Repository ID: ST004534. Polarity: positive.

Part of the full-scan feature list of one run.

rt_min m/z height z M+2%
0.67 459.418 7.2e3 - -
0.67 459.276 6.2e3 - -
0.67 468.948 5.6e3 - -
0.67 477.894 5.3e3 - -
0.67 468.228 4.5e3 - -
0.67 487.210 4.1e3 - -
0.67 461.396 4.1e3 - -
0.67 471.897 4.0e3 - -
0.67 480.259 3.6e3 - -
0.67 450.272 3.1e3 - -
0.68 459.179 1.1e4 - -
0.68 487.231 1.1e4 - -
0.68 483.346 9.8e3 - -
0.68 475.350 9.7e3 - -
0.68 495.978 8.3e3 - -
0.68 459.380 7.8e3 - -
0.68 471.308 7.5e3 - -
0.68 482.428 7.4e3 - -
0.68 483.403 6.2e3 - -
0.68 465.952 5.3e3 - -
0.68 477.445 3.4e3 - -
2.58 1051.299 8.2e3 - -
2.59 1084.620 1.0e4 - -
2.60 1051.549 8.9e3 - -
2.60 1076.518 7.8e3 - -
2.62 1072.372 1.1e4 - -
2.63 1098.559 9.1e3 - -
2.64 1084.352 1.0e4 - -
2.65 1050.901 1.0e4 - -
2.65 1075.708 1.0e4 - -
2.65 1094.040 9.2e3 - -
2.66 1087.684 1.1e4 - -
2.68 1069.337 1.1e4 - -
2.68 1099.339 9.9e3 - -
2.68 1087.295 9.2e3 - -
2.68 1092.948 8.5e3 - -
2.74 1133.636 1.1e4 - -
2.76 1103.063 9.9e3 - -
2.76 1107.670 8.1e3 - -
2.77 1106.266 1.0e4 - -
2.78 1102.486 8.2e3 - -
2.82 1111.575 9.0e3 - -
2.83 1126.552 1.2e4 - -
